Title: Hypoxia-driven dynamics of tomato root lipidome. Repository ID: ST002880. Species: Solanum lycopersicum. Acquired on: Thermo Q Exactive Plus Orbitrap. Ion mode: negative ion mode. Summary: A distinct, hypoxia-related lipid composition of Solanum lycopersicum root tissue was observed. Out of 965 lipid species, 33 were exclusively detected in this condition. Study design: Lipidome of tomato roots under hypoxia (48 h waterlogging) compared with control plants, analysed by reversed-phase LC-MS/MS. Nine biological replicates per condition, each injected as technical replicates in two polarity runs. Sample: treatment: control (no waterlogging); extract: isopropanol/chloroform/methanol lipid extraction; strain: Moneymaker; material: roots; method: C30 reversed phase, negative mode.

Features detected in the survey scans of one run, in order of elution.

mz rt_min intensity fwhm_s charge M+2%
849.5504 14.96 2.5e5 11 1 16
112.9800 14.96 1.8e5 15 - -
804.5767 14.96 9.5e4 11 1 -
112.9459 14.99 1.7e5 11 - -
113.0239 14.99 1.3e5 8 - -
158.9106 14.99 9.9e4 12 - -
115.8796 14.99 9.9e4 12 - -
113.0229 15.04 2.4e5 13 - -
708.5463 15.04 2.0e5 11 - -
112.9884 15.04 1.6e5 21 - -
115.9150 15.04 9.8e4 16 - -
715.4522 15.07 9.8e4 13 1 -
116.9237 15.07 9.5e4 6 - -
113.9876 15.10 5.8e5 38 - -
837.5741 15.10 1.9e5 10 1 -
112.9805 15.10 1.8e5 20 - -
228.8536 15.10 7.5e4 18 - -
786.5293 15.10 7.4e4 13 1 -
142.9279 15.12 5.4e5 16 - -
112.9448 15.12 1.9e5 18 - -
115.8784 15.12 1.6e5 19 - -
158.9086 15.12 1.2e5 19 - -
144.8655 15.12 7.7e4 16 - -
135.8937 15.12 7.3e4 34 - -
183.0656 15.12 6.3e4 14 - -
130.9278 15.15 3.8e5 40 - -
766.5402 15.15 3.7e5 10 1 13
226.9782 15.15 3.6e5 16 - -
115.9151 15.15 1.5e5 24 - -
131.0338 15.15 1.5e5 521 - -
160.8917 15.15 1.3e5 41 - -
116.9312 15.15 8.2e4 28 - -
583.1370 15.15 7.5e4 24 1 -
116.9226 15.15 7.0e4 22 - -
158.8922 15.15 6.5e4 35 - -
100.9246 15.18 5.0e5 16 - -
201.8585 15.18 2.5e5 18 - -
336.8559 15.18 2.5e5 19 - -
136.8905 15.18 1.9e5 35 - -
115.9606 15.18 1.5e5 5 - -
